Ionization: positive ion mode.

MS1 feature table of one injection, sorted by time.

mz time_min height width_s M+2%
613.4864 8.44 3.2e4 75 -
809.5351 8.44 3.2e4 14 -
373.2759 8.44 2.9e4 8 -
708.5463 8.44 2.4e4 41 -
410.3191 8.44 2.4e4 10 -
885.5334 8.44 2.3e4 10 -
685.4688 8.47 1.6e5 8 -
339.2913 8.47 1.5e5 14 -
540.4204 8.47 9.7e4 7 -
867.5212 8.47 6.1e4 8 -
568.5326 8.47 5.8e4 12 -
572.5271 8.47 5.4e4 10 43
691.5424 8.47 5.4e4 8 50
512.1999 8.47 5.2e4 15 -
446.4019 8.47 5.2e4 10 -
796.5471 8.47 5.0e4 30 -
498.4572 8.47 3.9e4 7 -
589.4871 8.47 3.5e4 19 -
810.5638 8.47 3.3e4 30 -
409.3124 8.47 3.3e4 13 -
532.4395 8.47 3.2e4 8 -
399.3636 8.47 3.1e4 7 -
433.3702 8.47 3.0e4 8 -
893.5364 8.47 2.9e4 12 -
553.4650 8.47 2.7e4 15 -
631.4956 8.47 2.6e4 32 -
669.4975 8.47 2.6e4 7 -
619.5308 8.47 2.4e4 45 -
911.5475 8.47 2.3e4 7 -
828.5650 8.47 2.3e4 12 -
721.5422 8.50 1.1e5 10 26
620.4936 8.50 1.0e5 7 -
645.5802 8.50 9.3e4 8 -
445.3702 8.50 9.2e4 13 -
509.4590 8.50 9.1e4 12 -
849.5107 8.50 8.9e4 8 -
831.5042 8.50 8.9e4 7 24
621.4903 8.50 8.0e4 19 -
634.5182 8.50 6.1e4 13 -
600.4689 8.50 5.8e4 12 -
204.0876 8.50 5.8e4 13 -
635.5287 8.50 5.3e4 15 -
297.2801 8.50 4.5e4 8 -
664.5284 8.50 4.4e4 10 -
497.4590 8.50 4.3e4 8 -
869.5358 8.50 3.8e4 19 -
547.4018 8.50 3.7e4 7 -
772.5552 8.50 3.1e4 29 -
843.5199 8.50 2.7e4 14 -
251.0928 8.50 2.4e4 15 -
857.5356 8.50 2.4e4 17 -
186.0771 8.50 2.3e4 10 -
858.5455 8.50 2.3e4 8 -
337.2755 8.52 1.5e5 13 -
925.5753 8.52 6.2e4 10 29
804.5602 8.52 3.0e4 30 -
650.4817 8.52 2.9e4 12 -
740.5268 8.52 2.7e4 15 -
417.4080 8.55 1.5e5 7 -
780.5437 8.55 9.8e4 10 -
636.5001 8.55 9.8e4 13 -
615.4654 8.55 8.9e4 12 -
417.4320 8.55 8.5e4 8 -
539.1517 8.55 5.7e4 7 -
417.4585 8.55 5.3e4 7 -
137.0601 8.55 4.8e4 8 -
539.2035 8.55 4.8e4 7 -
539.2344 8.55 4.5e4 7 -
539.0970 8.55 4.5e4 7 -
539.2854 8.55 4.4e4 7 -
539.0702 8.55 4.2e4 7 -
539.1238 8.55 4.2e4 7 -
464.3890 8.55 3.8e4 8 -
539.1794 8.55 3.8e4 7 -
539.2555 8.55 3.6e4 7 -
539.0430 8.55 3.4e4 7 -
877.5741 8.55 3.3e4 8 -
539.0155 8.55 3.2e4 7 -
324.2914 8.55 3.2e4 8 -
539.4749 8.55 3.1e4 7 -
540.1860 8.55 3.1e4 7 -
538.9877 8.55 3.0e4 7 -
502.5011 8.55 2.9e4 7 -
539.4202 8.55 2.9e4 7 -
921.5788 8.55 2.9e4 12 -
540.1319 8.55 2.8e4 7 -
539.3652 8.55 2.7e4 7 -
539.3118 8.55 2.6e4 7 -
539.4485 8.55 2.4e4 22 -
365.3072 8.58 6.1e4 7 -
463.3807 8.58 5.1e4 13 -
564.4430 8.58 4.9e4 10 -
856.6066 8.58 4.6e4 8 -
836.5031 8.58 4.5e4 10 -
293.2490 8.58 3.8e4 34 -
577.4754 8.58 3.4e4 19 -
568.4313 8.58 2.6e4 8 -
419.3546 8.58 2.6e4 12 -
627.4980 8.61 1.3e5 10 -
820.5358 8.61 9.4e4 13 -
